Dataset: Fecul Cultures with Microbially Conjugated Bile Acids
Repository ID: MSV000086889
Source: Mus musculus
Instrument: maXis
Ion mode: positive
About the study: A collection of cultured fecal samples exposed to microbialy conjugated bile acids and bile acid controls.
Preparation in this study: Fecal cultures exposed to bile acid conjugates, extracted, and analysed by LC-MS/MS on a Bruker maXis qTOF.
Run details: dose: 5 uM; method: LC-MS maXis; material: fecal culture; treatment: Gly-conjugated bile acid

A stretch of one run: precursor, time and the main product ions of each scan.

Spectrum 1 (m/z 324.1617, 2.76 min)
273.1386/8%
272.1354/100%
271.1481/7%
255.1101/5%
245.1497/4%
229.1521/5%
227.1138/5%
226.1262/5%
213.0874/10%
200.1538/11%
195.0791/7%
183.1514/4%
175.1360/5%
157.1067/7%
155.0807/5%
129.1012/14%
120.0818/7%
112.0892/7%

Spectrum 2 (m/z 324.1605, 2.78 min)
273.1360/8%
272.1336/100%
255.1048/9%
245.1454/6%
231.1224/4%
227.1086/4%
213.0842/19%
212.1041/6%
200.1501/15%
195.0730/4%
184.1194/4%
183.1490/9%
183.1260/10%
178.0900/5%
129.1078/4%
125.0693/5%
112.0840/9%
84.0795/8%

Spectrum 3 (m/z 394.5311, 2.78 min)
379.2101/18%
373.1732/12%
361.1951/36%
251.1495/48%
240.1325/34%
235.0912/16%
224.1538/13%
223.1526/100%
217.0816/14%
189.0830/30%
187.1059/22%
178.1312/32%
148.0578/71%
130.0473/55%
129.0993/25%
110.0695/70%
102.0525/29%
84.0419/19%

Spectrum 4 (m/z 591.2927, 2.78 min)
591.2910/29%
507.2983/5%
410.1635/4%
371.1531/5%
353.1477/4%
333.1571/7%
332.1423/100%
286.0944/4%
251.1490/21%
235.0901/10%
227.1011/4%
223.1519/19%
187.1053/4%
185.0918/18%
148.0591/4%
138.0640/6%
127.0842/5%
110.0712/8%

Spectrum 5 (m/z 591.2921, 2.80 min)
591.2977/25%
583.2731/4%
582.2908/5%
507.3064/4%
431.2189/3%
424.7175/6%
333.1453/16%
332.1449/100%
314.1323/5%
252.1494/5%
251.1484/19%
236.0917/3%
235.0918/10%
224.1579/4%
223.1530/18%
185.0900/19%
148.0586/5%
110.0695/15%

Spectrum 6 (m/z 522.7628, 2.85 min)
501.2285/6%
472.2343/20%
373.1681/9%
344.1435/7%
333.1423/19%
332.1412/100%
314.1335/10%
242.1478/22%
240.1337/11%
235.0890/28%
225.1203/11%
185.0893/16%
157.0925/8%
148.0566/17%
131.1127/8%
130.0448/6%
129.0961/6%
86.0959/10%

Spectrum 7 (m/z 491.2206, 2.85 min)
423.2151/13%
422.2045/25%
318.1289/43%
294.1096/22%
277.0815/16%
276.1026/14%
263.0642/16%
261.0918/25%
229.1510/80%
213.0878/19%
212.1054/15%
203.0838/54%
175.0877/100%
171.0768/21%
148.0598/14%
129.1010/67%
127.0847/87%
104.0506/21%

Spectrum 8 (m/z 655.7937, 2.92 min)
655.7916/11%
584.8737/3%
560.2322/7%
447.1586/5%
376.1875/6%
332.1316/5%
256.0906/4%
244.1275/7%
230.1523/12%
229.1527/100%
219.0981/6%
204.0920/4%
203.0806/20%
188.0351/5%
175.0875/18%
141.0680/4%
127.0834/9%
102.0574/7%

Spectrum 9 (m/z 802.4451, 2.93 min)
802.4500/96%
800.4366/7%
798.0154/7%
753.3856/6%
559.3207/19%
505.2487/20%
504.2453/51%
462.2731/6%
407.1904/9%
371.2124/7%
369.1477/7%
299.2086/17%
261.1232/30%
245.1288/13%
244.1269/100%
219.1457/6%
187.1080/7%
147.0769/8%

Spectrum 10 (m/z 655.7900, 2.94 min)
655.7934/12%
560.2393/4%
547.7478/5%
447.1485/5%
357.1764/5%
332.1237/5%
315.1662/5%
256.0917/12%
245.0727/5%
230.1553/6%
229.1519/100%
219.0947/11%
203.0827/22%
201.0878/5%
183.1402/4%
175.0889/34%
148.0604/16%
127.0838/9%

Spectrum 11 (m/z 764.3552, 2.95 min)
764.3575/29%
762.3677/7%
728.3323/9%
692.3179/14%
515.2073/11%
483.2026/8%
447.2153/8%
444.1722/10%
319.1483/8%
287.1028/7%
286.1375/12%
262.1460/8%
262.1229/8%
261.1201/11%
260.1251/100%
257.1164/9%
187.1105/9%
152.0553/7%

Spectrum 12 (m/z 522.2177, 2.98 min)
344.2352/7%
343.2252/8%
319.1288/26%
318.1259/100%
292.1271/8%
250.1187/42%
244.0960/7%
242.1158/6%
240.1364/7%
239.1476/18%
217.1129/28%
215.1405/16%
171.0734/12%
146.0571/7%
143.0768/7%
136.0723/15%
129.1010/24%
86.0566/8%

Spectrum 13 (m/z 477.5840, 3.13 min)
396.2588/17%
299.2056/33%
281.1986/16%
271.2076/10%
261.1159/12%
245.1228/15%
229.1523/31%
226.1597/13%
211.1421/15%
197.1283/11%
183.1456/30%
171.0731/19%
157.0945/20%
155.1177/10%
137.0760/13%
136.0733/100%
129.1000/53%
120.0781/25%

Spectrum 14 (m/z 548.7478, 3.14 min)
500.2007/9%
483.1829/10%
466.1555/10%
369.1374/14%
339.2009/7%
263.1380/7%
261.1212/8%
258.1087/11%
244.1308/13%
243.1039/9%
241.0768/11%
230.1589/14%
229.1535/100%
213.0787/7%
189.0854/7%
183.1456/10%
175.0828/8%
129.1037/8%

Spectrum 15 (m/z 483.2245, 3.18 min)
406.2080/26%
376.1136/11%
278.1137/20%
261.0867/20%
260.1062/12%
245.0765/21%
242.1841/13%
240.1307/11%
217.0800/8%
203.0824/39%
189.0833/11%
175.0877/100%
148.0593/9%
130.0481/8%
129.1005/65%
128.0867/9%
127.0851/83%
104.0511/13%

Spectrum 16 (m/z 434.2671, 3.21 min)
412.2485/10%
369.2525/15%
337.1442/9%
310.2115/10%
297.1946/10%
245.1282/10%
244.1269/100%
238.1546/10%
227.0981/17%
216.1313/15%
211.1412/10%
197.1257/15%
183.1423/9%
173.1301/12%
147.0750/21%
130.0463/14%
129.1012/29%
84.0776/14%

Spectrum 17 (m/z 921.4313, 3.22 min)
921.4211/32%
592.2692/13%
591.2723/61%
564.2816/6%
563.2807/13%
494.2128/19%
465.7257/6%
428.2187/21%
411.1805/16%
363.1740/8%
357.1765/11%
332.1651/15%
331.1596/100%
300.1571/9%
242.1450/11%
234.1090/9%
186.0871/6%
171.0729/6%

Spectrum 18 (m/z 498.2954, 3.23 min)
443.2555/6%
368.1810/4%
348.1478/4%
319.1451/5%
245.1294/13%
244.1256/100%
229.1566/5%
227.1379/4%
227.1041/8%
215.1374/9%
213.1287/4%
198.1246/7%
183.1492/5%
169.1273/6%
157.1290/4%
147.0711/16%
129.1014/5%
110.0706/4%

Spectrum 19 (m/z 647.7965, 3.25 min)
647.7933/4%
605.3022/3%
440.2456/6%
398.1205/4%
360.1892/4%
310.2065/5%
279.0864/4%
256.0843/5%
244.1251/20%
231.1605/4%
231.0986/3%
230.1557/10%
229.1517/100%
204.0881/3%

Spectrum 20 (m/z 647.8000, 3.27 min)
647.8015/3%
440.2481/5%
360.1883/4%
256.0880/3%
244.1263/13%
230.1559/13%
229.1528/100%
129.1039/5%

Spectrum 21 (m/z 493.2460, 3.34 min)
437.2416/33%
325.1548/16%
324.1534/76%
315.1635/25%
296.1232/22%
279.1299/16%
278.1122/19%
263.1376/100%
227.1032/47%
219.1322/78%
217.0803/28%
216.0963/25%
201.1219/30%
199.1064/20%
199.0707/27%
189.0847/45%
171.0723/24%
102.0534/16%

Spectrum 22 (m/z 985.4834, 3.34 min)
985.4834/100%
969.4664/5%
967.4791/6%
850.3957/7%
771.4269/5%
770.4142/16%
769.4041/30%
768.3226/6%
752.3900/6%
654.3154/7%
653.3143/11%
635.2986/7%
540.2281/7%
522.2241/7%
501.2321/7%
437.2368/8%
325.1611/5%
296.1219/12%

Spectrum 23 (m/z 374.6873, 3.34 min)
245.1658/27%
244.1644/98%
233.0936/18%
226.1516/21%
217.1301/44%
201.1094/11%
185.0901/30%
181.0751/12%
175.1150/10%
167.0811/100%
147.1123/26%
143.1184/10%
136.0759/16%
130.1076/9%
130.0845/11%
129.1009/22%
102.0520/10%
84.0783/14%

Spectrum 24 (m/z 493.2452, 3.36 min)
437.2376/18%
325.1572/13%
324.1555/43%
315.1620/11%
296.1243/14%
279.1331/18%
264.1410/19%
263.1368/100%
227.0971/13%
219.1324/36%
217.0801/18%
216.0966/13%
203.1001/12%
201.1183/15%
199.0710/12%
189.0840/25%
171.0728/15%
126.0535/11%

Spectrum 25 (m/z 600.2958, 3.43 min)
519.3002/10%
471.2143/10%
390.1734/15%
358.1379/18%
356.2164/10%
355.1420/13%
245.1300/10%
245.1089/18%
245.0733/9%
244.1271/100%
244.0978/23%
243.1329/33%
243.1061/43%
226.0807/25%
132.0736/29%
129.0988/13%
120.0785/25%
105.0678/10%

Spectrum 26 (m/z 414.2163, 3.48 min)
339.2030/6%
331.1539/6%
313.1495/8%
295.1387/7%
267.1459/26%
263.1361/7%
245.1265/5%
244.1245/16%
226.1205/12%
217.0787/4%
198.1206/4%
130.1005/5%
129.1008/47%
121.0805/5%
120.0790/100%
104.0575/5%
86.0938/4%
84.0780/6%

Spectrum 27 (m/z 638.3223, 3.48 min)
441.2569/5%
413.2290/27%
395.2272/11%
316.1815/8%
298.1710/8%
296.1564/11%
278.1504/6%
245.1255/6%
244.1261/100%
243.1377/7%
227.0992/6%
226.1246/7%
225.1174/8%
189.0847/8%
181.0973/6%
147.0723/8%
120.0807/7%
86.0970/6%

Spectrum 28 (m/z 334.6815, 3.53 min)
309.1376/11%
263.1424/11%
239.1404/11%
229.1487/36%
229.1149/8%
212.1008/44%
201.1216/100%
195.0776/12%
184.1084/20%
183.1035/10%
167.0796/33%
156.1008/31%
149.0520/8%
141.0981/19%
139.0853/12%
129.1010/11%
125.0717/11%
86.0947/21%

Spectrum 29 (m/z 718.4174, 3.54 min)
655.6876/13%
612.3289/13%
506.2516/10%
505.2421/10%
504.2411/29%
409.2757/11%
311.2118/9%
310.2078/20%
261.1396/11%
245.1207/19%
244.1273/100%
231.0929/10%
229.1467/11%
213.1570/30%
204.0768/10%
197.1268/21%
189.0849/12%
185.1589/24%

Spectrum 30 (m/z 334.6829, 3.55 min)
309.1395/16%
263.1373/8%
239.1344/11%
229.1523/37%
213.1011/10%
213.0846/10%
212.1027/49%
202.1227/9%
201.1205/100%
195.0741/19%
184.1018/24%
183.1094/10%
167.0788/52%
166.0845/13%
156.1006/27%
141.1012/14%
125.0686/23%
86.0960/17%

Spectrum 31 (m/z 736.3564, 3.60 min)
736.3548/85%
641.3721/6%
621.8068/4%
605.7933/4%
570.2355/4%
475.1619/5%
401.1969/6%
400.1990/15%
382.2119/5%
323.1660/4%
315.0885/4%
264.1355/8%
263.1366/100%
231.0975/14%
229.1548/6%
147.0778/4%
136.0791/4%
84.0427/4%

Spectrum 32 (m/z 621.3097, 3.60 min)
621.3109/32%
495.2886/6%
476.2614/6%
400.1895/7%
382.1830/8%
358.1598/10%
264.1409/12%
263.1377/100%
245.0758/42%
244.1264/14%
244.0886/7%
241.0983/6%
217.0788/16%
215.1316/6%
199.0722/8%
187.0662/7%
120.0778/11%
86.0945/6%

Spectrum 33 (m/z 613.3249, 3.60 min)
424.2627/7%
380.1651/7%
312.1970/7%
284.1582/7%
263.1382/13%
219.1215/8%
218.1193/13%
217.1164/100%
215.1312/6%
213.1565/7%
199.1046/16%
185.1614/19%
184.1073/8%
183.1467/7%
177.0968/8%
147.0735/6%
130.0464/7%
86.0940/10%

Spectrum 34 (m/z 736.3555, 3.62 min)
736.3542/82%
642.3718/4%
641.3820/5%
605.7803/4%
605.2864/6%
588.2538/4%
475.1669/9%
400.1948/7%
382.1935/4%
346.1213/6%
264.1394/15%
263.1367/100%
245.0732/5%
231.0957/17%
217.1155/4%
215.1366/4%
205.1149/4%
203.0994/16%

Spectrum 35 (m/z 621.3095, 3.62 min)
621.3160/21%
619.3409/9%
415.2127/16%
358.1576/8%
332.1432/6%
263.1372/100%
258.1086/9%
251.1464/6%
246.0789/8%
245.0794/39%
233.1224/7%
217.0840/17%
201.1197/8%
199.0692/8%
148.0821/6%
129.1011/8%
121.0822/7%
110.0691/9%

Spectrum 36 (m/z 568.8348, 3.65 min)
468.2415/4%
332.1628/3%
329.1824/6%
243.1291/4%
231.1124/10%
230.1108/100%
226.1169/5%
213.1208/3%
213.0827/10%
133.0604/5%
129.1020/5%
86.0936/3%

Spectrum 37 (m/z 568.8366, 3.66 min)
468.2446/5%
332.1635/5%
244.1290/3%
232.1143/3%
231.1116/11%
230.1109/100%
228.1662/3%
219.0777/3%
215.1347/6%
213.1192/5%
213.0848/12%
136.0729/3%
133.0597/4%
132.1002/3%

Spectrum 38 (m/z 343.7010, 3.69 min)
311.1803/18%
295.1898/8%
274.1591/6%
229.1521/62%
217.1320/14%
214.1281/100%
199.1819/8%
197.1024/36%
186.1333/18%
170.1088/8%
169.1054/38%
157.1102/18%
155.0791/19%
154.0953/14%
130.0665/7%
120.0776/12%
115.0872/7%
112.0869/30%

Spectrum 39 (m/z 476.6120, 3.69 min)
243.1287/14%
230.1119/100%
229.1525/14%
219.0778/12%
215.1320/13%
213.1612/11%
213.0851/40%
203.0984/13%
197.1268/11%
195.0790/11%
183.1482/16%
171.0726/13%
136.0704/11%
133.0599/13%
129.1025/20%
120.0791/23%
86.0933/16%
84.0405/11%

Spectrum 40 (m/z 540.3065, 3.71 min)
316.1777/9%
308.1960/15%
263.1367/20%
230.1075/10%
228.1308/13%
217.1149/9%
216.1366/16%
215.1362/100%
212.1365/9%
201.1364/10%
200.1357/69%
195.1115/8%
175.1067/7%
173.1264/11%
157.1342/10%
155.1170/13%
120.0787/11%
102.0523/10%

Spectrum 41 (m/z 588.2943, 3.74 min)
378.1993/15%
326.1712/6%
311.1355/17%
280.1369/6%
279.1307/11%
264.1377/15%
263.1365/100%
244.1338/6%
215.1373/15%
209.0904/11%
198.1280/6%
197.1249/10%
169.1321/13%
166.0816/11%
136.0748/10%
129.0985/8%
120.0767/7%
116.0683/8%

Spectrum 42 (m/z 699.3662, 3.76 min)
699.3583/5%
514.2862/6%
416.2211/27%
415.2159/100%
397.2026/7%
285.1251/3%
284.1223/35%
256.1285/4%
244.1300/14%
243.1344/6%
215.1350/3%
201.1252/3%

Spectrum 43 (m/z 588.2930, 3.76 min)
542.2476/5%
378.2023/17%
326.1646/10%
279.1306/10%
264.1405/17%
263.1370/100%
261.1232/6%
233.1239/7%
226.1526/6%
217.1318/6%
209.0889/6%
197.1248/11%
181.0965/8%
169.1310/6%
166.0848/14%
120.0783/7%
110.0700/11%
102.0573/5%

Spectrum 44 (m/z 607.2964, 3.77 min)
468.2478/41%
429.7434/44%
292.1625/55%
263.1391/100%
259.0903/41%
245.1017/44%
243.1328/79%
231.0957/54%
230.1131/50%
226.1140/61%
215.1357/39%
213.1595/47%
201.1193/45%
156.0740/45%
136.0768/69%
129.0980/37%
86.0970/46%
84.0780/47%

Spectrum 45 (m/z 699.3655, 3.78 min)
699.3691/3%
514.2864/4%
417.2200/4%
416.2177/22%
415.2158/100%
397.2049/5%
285.1262/4%
284.1227/26%
256.1259/4%
243.1311/4%

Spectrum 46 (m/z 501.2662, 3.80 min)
421.1678/20%
341.2131/12%
310.2107/19%
292.1292/22%
275.0984/10%
272.1568/36%
230.1097/11%
216.1442/16%
215.1351/100%
197.1258/34%
182.1035/8%
181.0964/20%
173.1273/12%
169.1310/14%
155.0788/28%
136.0739/24%
127.0849/12%
86.0933/15%

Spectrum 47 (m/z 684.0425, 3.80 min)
327.1981/7%
318.1666/9%
294.1808/4%
244.1290/6%
218.1216/6%
217.1167/100%
213.1567/15%
205.1127/3%
199.1087/8%
186.1685/3%
185.1623/14%
183.1457/3%

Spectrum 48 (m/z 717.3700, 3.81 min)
717.3683/100%
586.2609/15%
585.2886/18%
568.2477/16%
558.2854/12%
473.1888/14%
456.1855/12%
455.1701/11%
415.2319/9%
358.1637/14%
342.1934/9%
244.1261/11%
234.1083/8%
230.1100/11%
229.1220/11%
217.0794/13%
199.0678/11%
120.0641/9%

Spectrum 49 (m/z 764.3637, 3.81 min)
764.3700/11%
700.3608/11%
562.2634/15%
560.2756/25%
532.2802/13%
498.2760/10%
447.1863/22%
416.2313/28%
415.2275/100%
358.1745/11%
350.1365/31%
341.1782/14%
323.1695/10%
262.1457/10%
244.1202/12%
217.1164/27%
211.1411/44%
183.1477/19%

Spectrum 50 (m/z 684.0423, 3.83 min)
331.1648/3%
328.2034/4%
327.2044/14%
318.1650/7%
263.1352/5%
243.1311/4%
230.1147/5%
218.1176/10%
217.1171/100%
214.1631/3%
213.1569/13%
211.1382/4%
199.1069/9%
185.1618/14%
183.1486/4%
171.1093/3%

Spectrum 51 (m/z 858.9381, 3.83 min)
858.9393/57%
857.4185/11%
856.4036/10%
848.7327/8%
746.3127/10%
680.4171/7%
648.2505/21%
647.2518/100%
500.1883/13%
475.2328/7%
416.2126/8%
391.2279/12%
341.1791/15%
315.1662/8%
292.1734/7%
277.1003/13%
259.0871/13%
230.1128/15%

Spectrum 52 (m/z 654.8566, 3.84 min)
348.1811/5%
340.1959/4%
330.1795/13%
329.1745/7%
263.1399/9%
256.1603/6%
244.1268/6%
233.1467/12%
231.1140/37%
230.1111/100%
229.1538/9%
217.1257/6%
216.0953/6%
215.1371/7%
213.0830/12%
198.1353/5%
136.0652/4%
132.1015/6%

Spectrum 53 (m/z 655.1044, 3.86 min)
426.2362/12%
347.1868/11%
330.1817/16%
329.1852/13%
327.1358/22%
302.1458/16%
263.1355/24%
233.1459/33%
232.1086/11%
231.1172/20%
230.1114/100%
229.1528/48%
216.0938/12%
198.0874/10%
187.1366/20%
132.0992/27%
129.1001/12%
86.0949/24%

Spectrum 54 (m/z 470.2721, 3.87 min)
439.2709/3%
410.2462/6%
390.7226/5%
356.1924/4%
336.1912/4%
327.6866/4%
230.1546/16%
229.1522/100%
217.1337/8%
183.1087/7%
155.0789/5%
136.0750/5%
127.0852/4%
120.0810/3%

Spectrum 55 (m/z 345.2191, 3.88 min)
339.2288/6%
319.1763/6%
302.1990/12%
251.1485/100%
234.1190/9%
233.1362/6%
229.1506/36%
229.1088/8%
225.1780/7%
224.1534/13%
223.1522/75%
211.1486/8%
188.1506/6%
179.1376/7%
178.1320/33%
140.0728/6%
111.0748/13%
110.0688/94%

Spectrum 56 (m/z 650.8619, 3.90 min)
650.8555/4%
581.3246/4%
391.2299/8%
330.1660/6%
329.1794/5%
328.2200/4%
292.1633/9%
232.0976/10%
231.0964/95%
230.1115/100%
229.1530/12%
213.0866/7%

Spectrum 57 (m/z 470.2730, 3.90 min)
467.2674/6%
450.2464/9%
410.2495/9%
393.2101/7%
257.1282/5%
245.1907/6%
230.1553/14%
229.1525/100%
217.0779/6%
216.0945/6%
211.1073/6%
201.1212/10%
183.1452/6%
183.1125/7%
155.0812/12%
132.1006/6%
130.0488/5%
120.0781/7%

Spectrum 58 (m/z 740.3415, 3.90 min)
740.3379/12%
638.7897/4%
604.2203/5%
546.2599/4%
417.2339/4%
416.2316/16%
415.2297/100%
318.1813/3%
285.1588/3%
279.1304/3%
263.1463/5%
244.1237/3%
211.1408/15%
206.0942/7%
205.0959/39%
188.0697/22%
183.1484/6%
167.0738/3%

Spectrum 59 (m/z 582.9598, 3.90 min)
395.2132/7%
326.1703/8%
283.1179/7%
279.1759/6%
266.1608/12%
264.1432/13%
263.1356/100%
245.1362/6%
244.1278/15%
227.1042/8%
219.1112/6%
217.1352/6%
201.1180/7%
197.1246/6%
169.1295/9%
120.0781/9%
110.0716/12%
84.0429/6%

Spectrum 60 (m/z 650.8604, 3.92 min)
391.2303/4%
330.1664/5%
328.2210/4%
327.1294/7%
292.1623/4%
263.1377/4%
256.1622/3%
232.1006/6%
231.0950/100%
230.1119/40%
229.1524/19%
226.1198/4%
136.0737/3%
129.0997/4%
